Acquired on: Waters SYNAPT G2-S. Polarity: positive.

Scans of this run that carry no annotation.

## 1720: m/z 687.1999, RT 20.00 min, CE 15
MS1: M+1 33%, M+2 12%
productMz <- c(184.2160, 207.0332, 220.9572, 221.0795, 221.0864, 223.0815, 341.0141, 342.0120, 342.0214, 343.0182, 344.0123, 344.0216, 355.0661, 357.0674, 429.0883, 430.0895, 431.0863, 432.0872)
ab <- c(49, 48, 41, 27, 24, 30, 34, 39, 33, 100, 27, 29, 20, 32, 24, 22, 60, 28)

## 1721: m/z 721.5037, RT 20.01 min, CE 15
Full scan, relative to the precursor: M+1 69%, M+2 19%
productMz <- c(112.8964, 227.1490, 242.2494, 249.1950, 306.7404, 325.2826, 342.2834, 350.3824, 424.1969, 434.2574, 462.3653, 484.4087, 501.1608, 587.8674, 681.7236, 686.6600, 694.4838, 721.5120)
ab <- c(91, 53, 72, 58, 74, 60, 53, 86, 86, 53, 51, 58, 54, 56, 72, 58, 54, 100)

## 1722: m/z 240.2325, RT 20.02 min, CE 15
productMz <- c(110.0854, 121.1019, 122.0948, 127.1326, 131.0483, 143.0754, 156.0823, 158.0902, 170.0950, 182.1151, 184.0796, 186.1189, 188.1130, 191.9996, 226.0823, 228.1634, 232.2864, 240.2345)
ab <- c(11, 17, 14, 16, 12, 24, 11, 25, 34, 19, 11, 19, 13, 16, 19, 31, 13, 100)

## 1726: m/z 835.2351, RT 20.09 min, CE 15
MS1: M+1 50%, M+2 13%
productMz <- c(147.0648, 221.0842, 223.0799, 265.0208, 266.9980, 268.9961, 281.0515, 282.0504, 283.0454, 326.9670, 342.0186, 355.0632, 355.0733, 356.0690, 357.0694, 358.0718, 417.0375, 431.0913)
ab <- c(41, 77, 33, 21, 83, 51, 94, 22, 52, 22, 47, 49, 54, 71, 100, 29, 27, 21)

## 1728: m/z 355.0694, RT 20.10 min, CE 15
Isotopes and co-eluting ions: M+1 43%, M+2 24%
productMz <- c(139.0656, 196.1338, 208.0065, 222.9371, 229.1725, 241.1716, 250.9664, 251.9637, 252.9474, 266.9972, 267.0054, 267.9970, 286.0098, 296.2936, 324.9864, 326.9691, 339.1861, 341.0186)
ab <- c(15, 12, 16, 24, 10, 11, 100, 21, 12, 98, 20, 38, 16, 21, 28, 12, 45, 22)

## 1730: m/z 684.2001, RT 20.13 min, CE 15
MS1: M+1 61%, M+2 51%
productMz <- c(147.0670, 207.0324, 221.0845, 222.0841, 266.9992, 281.0502, 282.0506, 324.9856, 341.0173, 342.0170, 343.0148, 355.0682, 356.0677, 400.9854, 429.0853, 429.0947, 430.0864, 431.0856)
ab <- c(20, 41, 43, 10, 28, 26, 6, 13, 100, 27, 17, 34, 10, 9, 24, 17, 20, 7)

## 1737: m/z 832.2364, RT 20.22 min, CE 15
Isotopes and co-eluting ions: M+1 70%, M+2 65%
productMz <- c(147.0654, 149.0451, 207.0323, 221.0845, 222.0845, 267.0001, 281.0501, 282.0525, 283.0514, 326.9611, 341.0173, 342.0188, 355.0692, 356.0707, 357.0674, 400.9836, 415.0349, 832.2348)
ab <- c(18, 16, 14, 35, 10, 20, 81, 17, 7, 7, 24, 10, 100, 40, 17, 8, 15, 17)

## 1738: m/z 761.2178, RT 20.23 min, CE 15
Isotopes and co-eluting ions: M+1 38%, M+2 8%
productMz <- c(147.0661, 148.0668, 149.0453, 207.0326, 221.0824, 222.0864, 281.0462, 281.0535, 282.0513, 283.0448, 283.0551, 326.9685, 341.0184, 342.0201, 343.0060, 343.0159, 357.0680, 431.0887)
ab <- c(35, 29, 48, 38, 39, 38, 79, 99, 100, 83, 48, 25, 45, 46, 28, 77, 24, 30)

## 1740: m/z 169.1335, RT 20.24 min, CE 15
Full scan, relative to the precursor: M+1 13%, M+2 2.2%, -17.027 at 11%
productMz <- c(107.0629, 122.0802, 130.0794, 141.0675, 145.0930, 153.1446, 169.1356)
ab <- c(24, 77, 30, 26, 26, 53, 100)

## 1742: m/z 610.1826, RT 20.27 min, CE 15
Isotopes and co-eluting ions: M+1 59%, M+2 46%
productMz <- c(147.0659, 207.0321, 221.0841, 222.0838, 223.0819, 248.9869, 266.9993, 267.9984, 268.9960, 281.0502, 281.0558, 282.0519, 285.0087, 326.9640, 355.0696, 356.0677, 357.0673, 400.9847)
ab <- c(24, 9, 51, 8, 7, 5, 59, 20, 12, 43, 15, 16, 5, 10, 100, 45, 31, 25)

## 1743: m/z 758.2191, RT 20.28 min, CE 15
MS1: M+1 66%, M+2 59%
productMz <- c(147.0659, 149.0438, 207.0331, 221.0843, 267.0003, 281.0511, 282.0504, 283.0463, 326.9653, 341.0169, 342.0168, 355.0699, 356.0702, 415.0350, 429.0855, 430.0894, 503.1079, 758.2127)
ab <- c(22, 8, 16, 27, 9, 100, 19, 13, 19, 51, 18, 19, 7, 15, 16, 7, 15, 14)

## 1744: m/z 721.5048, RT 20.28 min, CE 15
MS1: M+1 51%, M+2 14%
productMz <- c(156.9963, 161.0315, 176.1310, 255.2250, 255.2330, 262.7556, 275.8706, 342.2385, 389.3062, 395.1125, 395.3873, 423.8454, 436.3928, 468.3625, 584.7652, 640.9686, 696.4111, 721.5124)
ab <- c(52, 55, 43, 46, 60, 36, 37, 53, 43, 36, 42, 36, 75, 51, 38, 50, 41, 100)

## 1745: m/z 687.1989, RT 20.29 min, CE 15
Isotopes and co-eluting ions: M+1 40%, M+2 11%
productMz <- c(147.0660, 149.0430, 221.0846, 266.9993, 283.0492, 341.0117, 341.0212, 342.0151, 343.0150, 344.0121, 344.0209, 356.0711, 357.0687, 430.0883, 431.0818, 431.0960, 432.0813, 687.1962)
ab <- c(17, 21, 25, 58, 23, 28, 28, 62, 100, 32, 26, 41, 38, 36, 41, 26, 26, 23)

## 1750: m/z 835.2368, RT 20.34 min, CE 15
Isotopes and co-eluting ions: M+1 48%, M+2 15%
productMz <- c(147.0662, 221.0842, 222.0875, 223.0818, 267.0009, 268.0003, 269.0031, 281.0512, 282.0515, 283.0483, 326.9624, 342.0188, 355.0676, 356.0695, 357.0700, 358.0687, 431.0824, 835.2323)
ab <- c(37, 75, 44, 44, 35, 34, 21, 75, 37, 100, 27, 44, 71, 79, 96, 38, 34, 36)

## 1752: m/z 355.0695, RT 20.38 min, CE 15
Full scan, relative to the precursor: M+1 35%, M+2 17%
productMz <- c(178.9668, 192.9787, 222.9324, 224.9118, 250.9672, 251.9610, 259.1158, 266.9976, 267.0058, 268.0046, 268.9967, 282.1662, 296.2897, 324.9826, 339.1804, 339.1892, 341.0157, 341.0232)
ab <- c(7, 18, 15, 9, 40, 7, 8, 100, 22, 14, 12, 7, 9, 10, 8, 11, 8, 15)

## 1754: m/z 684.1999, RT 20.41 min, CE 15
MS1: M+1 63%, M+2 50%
productMz <- c(147.0663, 207.0326, 221.0839, 266.9985, 267.9993, 281.0503, 324.9875, 341.0177, 342.0175, 343.0116, 343.0209, 355.0695, 356.0713, 357.0703, 400.9849, 429.0875, 430.0865, 431.0873)
ab <- c(22, 40, 41, 34, 9, 23, 9, 100, 26, 11, 11, 36, 16, 9, 12, 60, 21, 13)

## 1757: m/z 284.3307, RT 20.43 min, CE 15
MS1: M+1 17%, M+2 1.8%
productMz <- c(116.1105, 145.9449, 149.0986, 156.1778, 184.1091, 185.0736, 187.9635, 189.1244, 214.1217, 225.9677, 226.1016, 238.1079, 250.9761, 252.9679, 267.0025, 268.0060, 272.1229, 284.3314)
ab <- c(2, 2, 2, 2, 2, 2, 36, 2, 2, 3, 2, 2, 2, 2, 2, 2, 2, 100)

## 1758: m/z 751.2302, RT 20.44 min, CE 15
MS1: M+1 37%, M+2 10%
productMz <- c(112.8967, 144.0998, 168.1381, 176.8744, 176.8812, 181.1052, 326.1103, 401.0910, 439.2058, 457.3583, 474.3874, 509.2857, 557.9731, 582.4953, 620.1066, 691.4981, 749.5116, 751.2355)
ab <- c(100, 57, 49, 61, 68, 64, 48, 45, 67, 41, 81, 75, 42, 62, 48, 42, 84, 90)

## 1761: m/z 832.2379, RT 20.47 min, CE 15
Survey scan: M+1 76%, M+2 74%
productMz <- c(110.0973, 147.0661, 207.0340, 221.0843, 222.0851, 266.9996, 281.0512, 282.0509, 283.0494, 326.9633, 341.0172, 342.0161, 355.0692, 356.0678, 357.0677, 415.0359, 429.0895, 520.8925)
ab <- c(12, 15, 12, 50, 10, 28, 60, 12, 10, 17, 25, 11, 100, 21, 16, 9, 10, 12)

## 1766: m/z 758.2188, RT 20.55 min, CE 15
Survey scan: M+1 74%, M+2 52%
productMz <- c(147.0662, 149.0457, 207.0322, 221.0843, 267.0005, 281.0511, 282.0526, 283.0471, 326.9655, 341.0167, 341.0253, 342.0183, 355.0685, 415.0360, 416.0352, 429.0898, 503.1053, 758.2203)
ab <- c(21, 12, 16, 23, 13, 100, 28, 10, 13, 30, 7, 16, 16, 14, 8, 8, 8, 7)

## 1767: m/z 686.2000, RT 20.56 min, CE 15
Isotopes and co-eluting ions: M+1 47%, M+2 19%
productMz <- c(147.0665, 207.0326, 215.1527, 221.0852, 222.0838, 267.0010, 268.9972, 281.0494, 282.0505, 341.0169, 342.0167, 343.0151, 355.0671, 356.0695, 357.0683, 429.0873, 430.0915, 431.0838)
ab <- c(24, 37, 16, 56, 23, 32, 30, 30, 21, 83, 85, 100, 31, 22, 24, 34, 33, 36)

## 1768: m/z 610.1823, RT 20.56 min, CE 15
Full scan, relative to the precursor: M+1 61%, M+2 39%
productMz <- c(147.0668, 207.0341, 221.0848, 222.0821, 222.0914, 265.0186, 266.9983, 267.9979, 281.0513, 282.0529, 326.9648, 355.0695, 356.0672, 356.0771, 357.0667, 400.9799, 400.9892, 610.1841)
ab <- c(19, 9, 37, 7, 7, 6, 68, 11, 43, 11, 14, 100, 24, 11, 19, 11, 8, 11)

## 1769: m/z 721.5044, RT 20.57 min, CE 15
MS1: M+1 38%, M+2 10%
productMz <- c(114.8951, 191.1459, 212.8477, 227.2083, 239.8157, 314.2434, 337.9049, 341.9921, 346.0622, 489.2457, 529.2631, 670.3413, 703.5192, 704.4089, 705.6968, 706.3737, 707.4086, 721.5093)
ab <- c(57, 51, 30, 44, 50, 45, 31, 43, 30, 36, 30, 47, 33, 35, 35, 30, 31, 100)

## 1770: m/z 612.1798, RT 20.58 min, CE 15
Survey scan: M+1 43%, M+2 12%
productMz <- c(147.0650, 221.0838, 266.9954, 267.0014, 268.0021, 268.9900, 269.0000, 269.9930, 281.0519, 283.0532, 283.2649, 355.0691, 356.0660, 356.0734, 357.0648, 357.0763, 401.9805, 402.9835)
ab <- c(21, 26, 38, 25, 54, 22, 31, 18, 65, 23, 27, 100, 44, 37, 70, 19, 24, 62)

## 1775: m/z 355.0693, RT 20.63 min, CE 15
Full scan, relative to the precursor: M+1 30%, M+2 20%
productMz <- c(103.0755, 120.0426, 143.0123, 206.7887, 213.1709, 250.9695, 251.9714, 266.9975, 267.0056, 268.0022, 268.9780, 282.1864, 296.2941, 324.9824, 325.3175, 326.9695, 328.7970, 339.1846)
ab <- c(26, 19, 24, 24, 32, 81, 27, 100, 21, 32, 27, 20, 27, 21, 19, 35, 27, 25)

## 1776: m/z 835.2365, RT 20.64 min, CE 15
productMz <- c(149.0449, 221.0845, 222.0893, 223.0775, 267.0001, 268.9991, 281.0495, 282.0529, 283.0455, 283.0539, 328.9663, 341.0220, 342.0188, 355.0697, 355.0786, 356.0690, 357.0650, 835.2396)
ab <- c(19, 76, 25, 20, 37, 17, 100, 25, 34, 27, 22, 23, 23, 90, 22, 68, 65, 24)

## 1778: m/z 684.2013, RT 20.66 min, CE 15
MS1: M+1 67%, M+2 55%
productMz <- c(147.0657, 207.0333, 208.0335, 221.0793, 221.0856, 222.0859, 266.9989, 281.0501, 324.9872, 341.0168, 342.0184, 343.0153, 355.0696, 356.0656, 400.9831, 402.9819, 429.0883, 430.0898)
ab <- c(21, 36, 5, 8, 47, 7, 34, 25, 17, 100, 26, 21, 53, 8, 10, 7, 41, 33)

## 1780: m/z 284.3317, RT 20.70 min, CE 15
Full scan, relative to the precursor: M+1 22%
productMz <- c(141.0751, 168.1039, 171.0437, 192.1599, 207.0118, 210.8968, 222.9352, 240.2375, 241.1067, 243.9370, 249.9862, 250.9695, 251.9735, 267.0049, 267.9965, 268.0193, 268.1606, 284.3308)
ab <- c(2, 2, 2, 2, 2, 2, 3, 3, 2, 4, 2, 6, 2, 2, 3, 2, 2, 100)

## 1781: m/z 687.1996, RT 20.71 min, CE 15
productMz <- c(207.0309, 207.0360, 221.0826, 223.0842, 267.0031, 268.9928, 281.0493, 283.0484, 326.9846, 341.0128, 341.0238, 342.0202, 343.0161, 356.0672, 357.0685, 402.9833, 429.0884, 431.0847)
ab <- c(19, 16, 45, 18, 16, 15, 19, 17, 21, 41, 22, 26, 100, 23, 36, 19, 15, 24)

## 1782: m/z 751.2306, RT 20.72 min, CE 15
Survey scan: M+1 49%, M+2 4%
productMz <- c(112.8961, 116.8926, 220.9975, 236.1489, 246.7916, 262.7583, 264.3328, 368.9034, 386.6974, 405.4435, 438.9414, 474.3774, 495.4481, 508.3829, 637.7340, 723.4357, 736.9097, 749.4244)
ab <- c(100, 21, 19, 45, 32, 31, 27, 23, 20, 36, 46, 36, 19, 21, 20, 26, 30, 20)

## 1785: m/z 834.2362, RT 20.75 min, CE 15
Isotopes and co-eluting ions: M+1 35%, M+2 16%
productMz <- c(207.0317, 221.0823, 221.0873, 222.0838, 266.9970, 281.0503, 282.0462, 282.0551, 283.0497, 326.9643, 341.0196, 355.0631, 355.0714, 356.0666, 356.0747, 357.0639, 357.0733, 834.2333)
ab <- c(26, 26, 21, 32, 49, 64, 12, 13, 30, 19, 28, 32, 100, 25, 34, 22, 35, 33)

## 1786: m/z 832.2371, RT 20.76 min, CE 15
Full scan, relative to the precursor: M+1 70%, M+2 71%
productMz <- c(147.0673, 207.0339, 221.0836, 225.0415, 266.9992, 281.0505, 282.0468, 283.0485, 326.9683, 341.0188, 355.0651, 355.0735, 356.0715, 357.0663, 415.0358, 429.0916, 503.1126, 832.2321)
ab <- c(32, 27, 88, 8, 37, 100, 18, 8, 11, 44, 65, 69, 36, 25, 14, 8, 8, 24)

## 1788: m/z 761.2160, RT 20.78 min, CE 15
productMz <- c(147.0674, 207.0306, 209.0318, 221.0860, 255.2311, 265.0169, 267.0008, 281.0519, 282.0539, 283.0469, 283.0587, 299.0580, 328.9668, 342.0195, 343.0136, 343.0231, 355.0707, 761.2142)
ab <- c(24, 31, 16, 42, 17, 15, 25, 100, 38, 91, 19, 16, 32, 43, 34, 22, 31, 33)

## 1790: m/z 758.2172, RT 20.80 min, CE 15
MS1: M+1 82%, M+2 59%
productMz <- c(147.0658, 149.0448, 207.0332, 221.0845, 266.9972, 281.0515, 282.0480, 282.0542, 326.9656, 341.0176, 342.0185, 343.0143, 355.0699, 415.0352, 429.0891, 503.1050, 504.1048, 626.2804)
ab <- c(21, 12, 17, 19, 18, 100, 16, 19, 15, 44, 19, 11, 24, 24, 22, 16, 14, 12)

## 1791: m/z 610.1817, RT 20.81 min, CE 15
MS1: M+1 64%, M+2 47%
productMz <- c(147.0661, 149.0447, 207.0311, 221.0843, 266.9985, 268.0013, 268.9943, 281.0493, 282.0521, 326.9660, 355.0697, 356.0688, 357.0678, 400.9798, 400.9894, 401.9794, 415.0361, 610.1808)
ab <- c(30, 6, 7, 48, 64, 23, 9, 47, 20, 12, 100, 28, 17, 17, 16, 10, 9, 8)

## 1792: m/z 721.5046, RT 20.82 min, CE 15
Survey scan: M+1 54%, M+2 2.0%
productMz <- c(121.0658, 171.1226, 176.8793, 205.1449, 228.8021, 281.0530, 313.2794, 315.1853, 320.9086, 587.4678, 593.5372, 617.8913, 618.7701, 691.8815, 697.6194, 712.9202, 719.6031, 721.4963)
ab <- c(20, 17, 33, 15, 20, 28, 18, 16, 22, 24, 17, 15, 19, 19, 15, 25, 32, 100)

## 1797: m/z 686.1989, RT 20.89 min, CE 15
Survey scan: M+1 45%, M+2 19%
productMz <- c(147.0668, 207.0333, 221.0843, 266.9944, 268.9927, 281.0522, 283.0493, 341.0160, 342.0173, 343.0158, 344.0134, 355.0719, 356.0701, 357.0661, 429.0875, 430.0832, 431.0869, 432.0839)
ab <- c(35, 40, 47, 24, 23, 39, 20, 100, 52, 53, 23, 24, 39, 24, 29, 44, 72, 29)

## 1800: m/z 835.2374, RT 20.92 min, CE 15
productMz <- c(221.0861, 222.0847, 266.9989, 267.9959, 281.0452, 281.0533, 282.0505, 283.0428, 342.0148, 343.0117, 355.0701, 356.0719, 357.0644, 357.0713, 358.0639, 537.4854, 551.4974, 835.2386)
ab <- c(96, 44, 23, 21, 21, 40, 53, 20, 38, 27, 59, 100, 31, 43, 39, 20, 19, 50)

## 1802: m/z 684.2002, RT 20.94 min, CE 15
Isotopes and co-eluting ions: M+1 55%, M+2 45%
productMz <- c(147.0657, 207.0319, 221.0840, 267.0001, 281.0507, 324.9875, 341.0167, 342.0098, 342.0191, 343.0103, 343.0182, 355.0683, 356.0705, 400.9774, 429.0864, 430.0884, 431.0902, 647.6319)
ab <- c(15, 30, 38, 26, 21, 11, 100, 7, 19, 8, 8, 24, 10, 8, 51, 13, 8, 8)

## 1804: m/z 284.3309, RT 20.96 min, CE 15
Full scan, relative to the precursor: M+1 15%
productMz <- c(157.0912, 170.1487, 172.0995, 179.9629, 182.0532, 201.0741, 212.0856, 214.1033, 222.9341, 232.1519, 240.7640, 242.1880, 243.1856, 248.9899, 259.1615, 266.0250, 268.9782, 284.3297)
ab <- c(2, 2, 2, 2, 2, 2, 2, 2, 3, 2, 2, 2, 2, 3, 2, 2, 3, 100)

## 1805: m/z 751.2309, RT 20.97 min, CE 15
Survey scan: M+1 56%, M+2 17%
productMz <- c(112.8974, 114.8943, 173.1304, 236.1479, 264.7558, 331.7605, 408.1332, 409.1502, 451.3766, 456.3691, 479.4041, 566.7610, 616.5485, 654.2466, 715.7646, 732.6547, 746.0284, 751.2328)
ab <- c(44, 79, 42, 75, 51, 40, 61, 43, 42, 83, 64, 49, 60, 61, 55, 49, 47, 100)

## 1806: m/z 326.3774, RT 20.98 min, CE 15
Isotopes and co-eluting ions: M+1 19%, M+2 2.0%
productMz <- c(124.1189, 155.1174, 161.1088, 168.0530, 177.1273, 186.2227, 187.2239, 204.1714, 209.8876, 214.0865, 224.1012, 229.1150, 233.2921, 266.2423, 268.2662, 294.1203, 320.3332, 326.3768)
ab <- c(4, 8, 4, 4, 5, 32, 7, 6, 29, 5, 4, 4, 5, 4, 4, 5, 4, 100)

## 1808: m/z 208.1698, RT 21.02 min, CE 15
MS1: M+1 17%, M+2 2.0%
productMz <- c(151.0992, 162.0911, 163.0972, 163.1034, 176.1061, 176.1100, 177.1077, 177.1132, 178.1209, 178.1261, 179.1268, 189.0146, 192.1379, 193.1438, 193.1479, 194.1494, 208.1693)
ab <- c(4, 14, 5, 6, 19, 6, 5, 16, 36, 18, 7, 4, 100, 27, 26, 4, 96)

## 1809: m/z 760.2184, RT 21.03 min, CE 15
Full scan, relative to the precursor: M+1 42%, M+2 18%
productMz <- c(147.0673, 148.0639, 207.0338, 221.0847, 222.0853, 275.8709, 281.0516, 282.0499, 283.0467, 283.0526, 326.9688, 341.0185, 342.0183, 343.0182, 355.0683, 356.0759, 430.0924, 760.2188)
ab <- c(23, 13, 24, 24, 20, 16, 100, 49, 25, 27, 16, 26, 16, 25, 21, 17, 15, 24)

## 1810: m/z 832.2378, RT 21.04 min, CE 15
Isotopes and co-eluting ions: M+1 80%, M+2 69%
productMz <- c(147.0646, 207.0287, 207.0335, 221.0831, 266.9980, 267.9987, 281.0504, 282.0494, 283.0451, 326.9687, 341.0201, 355.0687, 356.0659, 356.0737, 357.0646, 400.9811, 415.0384, 832.2274)
ab <- c(9, 8, 22, 48, 24, 8, 83, 9, 10, 8, 9, 100, 20, 24, 15, 11, 8, 8)

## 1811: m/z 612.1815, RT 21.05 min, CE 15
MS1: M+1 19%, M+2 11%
productMz <- c(112.8962, 147.0649, 221.0843, 222.0845, 223.0833, 267.0027, 269.0005, 281.0509, 282.0514, 283.0501, 326.9614, 355.0670, 355.0765, 356.0685, 357.0697, 358.0608, 358.0700, 401.9880)
ab <- c(23, 50, 54, 33, 30, 47, 44, 40, 90, 26, 28, 88, 27, 78, 100, 23, 51, 25)

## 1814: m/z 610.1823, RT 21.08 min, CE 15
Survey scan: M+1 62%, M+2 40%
productMz <- c(147.0666, 221.0853, 222.0865, 250.9666, 266.9989, 267.9951, 268.9962, 281.0508, 282.0500, 285.0108, 355.0685, 356.0687, 356.0768, 357.0640, 400.9776, 400.9862, 401.9793, 610.1866)
ab <- c(38, 48, 20, 8, 84, 10, 10, 67, 15, 10, 100, 25, 11, 10, 9, 24, 10, 8)

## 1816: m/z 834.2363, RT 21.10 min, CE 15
productMz <- c(147.0655, 221.0820, 221.0882, 222.0855, 266.9986, 268.0026, 281.0510, 282.0507, 283.0419, 341.0144, 341.0231, 342.0187, 343.0154, 355.0693, 356.0692, 357.0605, 357.0718, 834.2344)
ab <- c(21, 15, 17, 14, 22, 10, 77, 18, 21, 11, 11, 20, 14, 100, 68, 18, 22, 11)

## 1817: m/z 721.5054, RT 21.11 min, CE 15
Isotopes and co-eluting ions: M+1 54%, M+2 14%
productMz <- c(105.0217, 135.0788, 149.0964, 176.8751, 204.0801, 213.0516, 255.2338, 286.7719, 366.2160, 454.3084, 468.4140, 542.6777, 583.2844, 593.2274, 601.8297, 648.4672, 694.6451, 718.9951)
ab <- c(95, 100, 45, 53, 47, 67, 60, 62, 51, 49, 49, 76, 91, 56, 56, 53, 62, 78)

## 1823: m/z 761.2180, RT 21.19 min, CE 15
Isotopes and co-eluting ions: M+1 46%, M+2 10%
productMz <- c(147.0679, 149.0464, 207.0298, 221.0860, 281.0509, 282.0467, 282.0545, 283.0455, 328.9587, 341.0134, 343.0150, 355.0721, 357.0670, 417.0330, 418.0356, 430.0872, 505.1104, 704.4489)
ab <- c(21, 17, 19, 33, 100, 20, 15, 68, 17, 20, 37, 14, 16, 35, 19, 14, 24, 14)

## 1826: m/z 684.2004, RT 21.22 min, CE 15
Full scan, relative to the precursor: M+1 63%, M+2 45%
productMz <- c(147.0662, 207.0328, 221.0838, 222.0844, 266.9995, 281.0501, 282.0519, 324.9867, 341.0178, 342.0181, 343.0147, 355.0697, 400.9830, 429.0814, 429.0906, 430.0874, 431.0839, 684.1949)
ab <- c(15, 32, 32, 8, 31, 19, 10, 15, 100, 24, 15, 27, 13, 15, 22, 17, 9, 8)

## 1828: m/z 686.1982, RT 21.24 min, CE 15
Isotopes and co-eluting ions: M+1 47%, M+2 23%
productMz <- c(147.0662, 149.8681, 207.0331, 221.0846, 222.0862, 223.0812, 267.0000, 281.0520, 282.0481, 325.9901, 341.0171, 342.0163, 343.0157, 344.0171, 357.0644, 429.0853, 430.0897, 431.0816)
ab <- c(43, 16, 19, 57, 17, 22, 37, 36, 18, 22, 64, 56, 100, 28, 30, 18, 42, 42)

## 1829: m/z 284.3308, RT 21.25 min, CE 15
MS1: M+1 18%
productMz <- c(109.0987, 128.1146, 135.0813, 164.0729, 169.0679, 180.9640, 206.0223, 226.1226, 226.2130, 240.2249, 250.9659, 251.9672, 252.2385, 253.9422, 261.0837, 266.9990, 268.9953, 284.3301)
ab <- c(2, 2, 2, 2, 2, 2, 2, 2, 3, 2, 3, 3, 3, 2, 2, 3, 2, 100)

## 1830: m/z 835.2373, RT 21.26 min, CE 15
productMz <- c(207.0299, 208.0340, 221.0838, 223.0777, 268.0002, 281.0499, 282.0504, 282.0581, 283.0514, 343.0164, 355.0645, 355.0723, 356.0686, 356.0777, 357.0659, 358.0660, 417.0359, 835.2414)
ab <- c(47, 20, 79, 19, 33, 100, 62, 49, 30, 36, 46, 74, 61, 22, 100, 36, 22, 52)

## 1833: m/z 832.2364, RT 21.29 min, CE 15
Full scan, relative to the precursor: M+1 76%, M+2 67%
productMz <- c(147.0663, 207.0329, 221.0843, 266.9985, 267.9986, 281.0466, 281.0531, 282.0528, 283.0471, 341.0166, 355.0690, 356.0696, 357.0682, 400.9854, 402.9885, 415.0390, 429.0893, 832.2383)
ab <- c(19, 16, 45, 40, 7, 28, 56, 18, 14, 26, 100, 41, 23, 14, 7, 12, 14, 9)

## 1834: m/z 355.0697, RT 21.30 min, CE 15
productMz <- c(163.1309, 222.9444, 231.0744, 231.1131, 250.9669, 250.9732, 259.1685, 260.1933, 267.0024, 267.9966, 268.9995, 286.0024, 296.2963, 326.9624, 329.9989, 337.1481, 339.1827, 341.0142)
ab <- c(13, 12, 16, 12, 43, 14, 13, 67, 100, 24, 18, 29, 31, 37, 12, 14, 36, 23)

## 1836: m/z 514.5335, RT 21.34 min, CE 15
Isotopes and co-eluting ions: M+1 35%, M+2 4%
productMz <- c(108.0420, 112.8951, 114.8921, 133.0876, 159.1139, 176.8797, 193.0994, 226.2537, 240.2682, 241.2693, 258.2826, 302.9462, 337.7877, 422.4709, 423.4726, 424.3219, 424.4784, 514.5312)
ab <- c(3, 3, 2, 3, 2, 3, 3, 9, 29, 6, 3, 4, 3, 49, 10, 2, 7, 100)

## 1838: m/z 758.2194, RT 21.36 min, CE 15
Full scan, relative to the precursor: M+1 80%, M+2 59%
productMz <- c(147.0654, 207.0334, 221.0842, 267.0001, 281.0506, 282.0502, 283.0461, 326.9660, 341.0181, 342.0202, 343.0149, 355.0701, 415.0363, 429.0858, 430.0912, 503.1070, 758.2097, 758.2261)
ab <- c(22, 18, 21, 9, 100, 15, 12, 16, 40, 11, 7, 20, 19, 16, 7, 10, 10, 8)

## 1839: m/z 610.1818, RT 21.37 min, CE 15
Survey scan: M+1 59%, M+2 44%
productMz <- c(147.0659, 149.0446, 221.0849, 222.0854, 266.9980, 267.9999, 281.0515, 282.0497, 326.9672, 355.0692, 356.0683, 356.0769, 357.0665, 400.9769, 400.9854, 401.9823, 402.9880, 416.0356)
ab <- c(21, 14, 43, 10, 71, 24, 65, 21, 11, 100, 27, 13, 28, 13, 26, 11, 9, 8)

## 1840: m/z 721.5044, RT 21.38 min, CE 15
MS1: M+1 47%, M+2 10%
productMz <- c(176.8754, 184.0749, 257.0734, 281.0496, 283.2040, 340.3006, 363.1302, 376.2763, 474.8310, 477.3930, 551.3268, 583.4798, 607.1652, 637.5020, 657.0816, 666.2731, 672.5836, 690.9354)
ab <- c(51, 55, 45, 68, 54, 42, 85, 51, 42, 42, 71, 51, 43, 54, 67, 100, 57, 57)

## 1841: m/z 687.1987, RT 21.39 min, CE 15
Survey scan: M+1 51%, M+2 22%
productMz <- c(112.8977, 143.9113, 207.0310, 208.0342, 221.0816, 222.0855, 223.0784, 266.9975, 267.9998, 268.9934, 283.0488, 341.0126, 341.0221, 342.0199, 343.0176, 355.0671, 431.0831, 687.1888)
ab <- c(32, 74, 46, 37, 30, 27, 25, 31, 36, 25, 24, 47, 25, 68, 100, 28, 57, 25)

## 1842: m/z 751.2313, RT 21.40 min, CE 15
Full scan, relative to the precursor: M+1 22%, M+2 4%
productMz <- c(176.8801, 178.8768, 311.2844, 352.2150, 457.1400, 474.3763, 495.3277, 509.4342, 551.6642, 582.4006, 591.3367, 592.8907, 659.3102, 665.4473, 665.4643, 668.0355, 711.2592, 722.4445)
ab <- c(66, 50, 47, 60, 66, 64, 56, 100, 45, 45, 45, 48, 50, 55, 66, 58, 45, 90)

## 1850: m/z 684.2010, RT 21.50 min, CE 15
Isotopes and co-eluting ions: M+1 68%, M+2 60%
productMz <- c(147.0656, 149.0467, 207.0324, 221.0850, 266.9992, 281.0500, 282.0506, 324.9851, 341.0178, 342.0194, 343.0167, 355.0703, 356.0722, 357.0694, 400.9855, 429.0874, 430.0883, 431.0873)
ab <- c(24, 7, 29, 33, 29, 32, 8, 12, 100, 26, 25, 26, 10, 16, 11, 45, 17, 9)

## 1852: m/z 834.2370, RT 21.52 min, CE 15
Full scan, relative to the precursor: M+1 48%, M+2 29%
productMz <- c(147.0663, 148.0693, 207.0327, 221.0792, 221.0860, 266.9998, 281.0508, 282.0503, 283.0495, 341.0115, 341.0215, 342.0154, 355.0687, 356.0703, 357.0681, 415.0385, 416.0369, 417.0362)
ab <- c(14, 15, 43, 17, 40, 57, 85, 33, 25, 17, 17, 17, 100, 63, 47, 17, 15, 14)

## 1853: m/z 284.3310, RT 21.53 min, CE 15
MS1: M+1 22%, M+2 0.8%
productMz <- c(125.0939, 135.1049, 156.0824, 160.9768, 165.0720, 167.0905, 180.9459, 188.1459, 194.0973, 211.0743, 222.9322, 237.2973, 240.1330, 250.9687, 250.9975, 266.9998, 268.9966, 284.3307)
ab <- c(2, 2, 2, 2, 3, 3, 3, 2, 2, 2, 3, 2, 2, 4, 2, 2, 2, 100)

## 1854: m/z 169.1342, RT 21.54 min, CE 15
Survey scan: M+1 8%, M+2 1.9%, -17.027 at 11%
productMz <- c(113.0732, 117.0228, 120.0825, 131.0732, 136.1137, 137.0813, 153.1355, 157.0753, 169.1305)
ab <- c(57, 34, 25, 54, 40, 25, 23, 35, 100)

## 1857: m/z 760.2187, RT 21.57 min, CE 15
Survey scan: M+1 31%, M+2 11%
productMz <- c(147.0654, 221.0844, 223.0814, 266.9989, 281.0503, 281.0559, 282.0511, 283.0496, 341.0166, 342.0197, 343.0143, 355.0659, 356.0714, 415.0357, 417.0354, 430.0900, 431.0893, 760.2113)
ab <- c(33, 28, 22, 25, 100, 30, 56, 56, 53, 33, 44, 25, 23, 23, 16, 14, 17, 14)

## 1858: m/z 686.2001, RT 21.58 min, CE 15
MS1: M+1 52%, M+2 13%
productMz <- c(147.0682, 207.0340, 209.0301, 221.0841, 222.0841, 267.0010, 268.0019, 281.0529, 341.0161, 342.0180, 343.0077, 343.0174, 355.0716, 356.0701, 357.0738, 358.0700, 430.0873, 431.0854)
ab <- c(49, 58, 31, 47, 41, 32, 36, 21, 90, 100, 22, 56, 40, 35, 20, 21, 49, 35)

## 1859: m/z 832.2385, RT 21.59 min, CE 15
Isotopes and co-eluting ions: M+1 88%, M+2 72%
productMz <- c(147.0668, 207.0340, 221.0849, 222.0853, 267.0006, 281.0514, 282.0545, 283.0469, 326.9645, 341.0179, 342.0199, 355.0700, 356.0716, 357.0676, 400.9846, 415.0416, 416.0362, 832.2349)
ab <- c(16, 17, 50, 12, 33, 84, 9, 9, 10, 30, 12, 100, 38, 23, 13, 7, 8, 18)

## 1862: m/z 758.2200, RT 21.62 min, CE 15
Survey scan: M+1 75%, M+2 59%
productMz <- c(147.0658, 149.0448, 207.0318, 221.0846, 222.0842, 267.0009, 281.0513, 282.0528, 283.0494, 326.9646, 341.0178, 342.0174, 355.0714, 415.0363, 429.0868, 430.0874, 503.1083, 758.2206)
ab <- c(25, 9, 21, 34, 11, 13, 100, 26, 18, 20, 49, 16, 19, 14, 13, 8, 10, 12)

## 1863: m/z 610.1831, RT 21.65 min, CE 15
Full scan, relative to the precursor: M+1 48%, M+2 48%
productMz <- c(147.0667, 149.0456, 221.0842, 222.0843, 223.0840, 266.9986, 268.0004, 281.0501, 282.0517, 283.0504, 326.9658, 355.0690, 356.0717, 357.0650, 357.0760, 384.9520, 400.9819, 401.9833)
ab <- c(18, 9, 46, 10, 7, 79, 16, 47, 8, 9, 14, 100, 28, 12, 9, 7, 25, 11)

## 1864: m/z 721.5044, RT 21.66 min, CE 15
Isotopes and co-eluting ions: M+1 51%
productMz <- c(114.8930, 176.8808, 260.7059, 282.8318, 306.2252, 314.2782, 320.2367, 321.3893, 394.8307, 477.2056, 481.6631, 488.6708, 498.2370, 545.2129, 551.4915, 589.2236, 699.4898, 721.5104)
ab <- c(35, 30, 36, 29, 28, 51, 31, 45, 37, 31, 30, 35, 53, 48, 38, 37, 31, 100)

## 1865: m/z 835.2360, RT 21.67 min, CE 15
productMz <- c(149.0455, 207.0307, 221.0850, 223.0824, 267.0010, 268.9981, 281.0501, 282.0494, 283.0480, 341.0156, 341.0223, 343.0154, 355.0654, 355.0736, 356.0658, 356.0746, 357.0640, 417.0298)
ab <- c(37, 30, 100, 34, 43, 45, 74, 37, 54, 27, 27, 33, 37, 53, 35, 37, 71, 24)

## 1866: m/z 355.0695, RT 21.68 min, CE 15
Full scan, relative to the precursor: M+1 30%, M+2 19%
productMz <- c(112.8956, 178.9637, 208.9955, 222.9392, 250.9617, 250.9691, 252.9447, 252.9682, 266.9897, 266.9984, 267.9933, 268.9973, 282.1348, 285.0086, 296.2960, 324.9840, 339.1804, 341.0171)
ab <- c(11, 18, 11, 10, 26, 62, 20, 14, 22, 100, 10, 24, 28, 19, 17, 12, 10, 24)
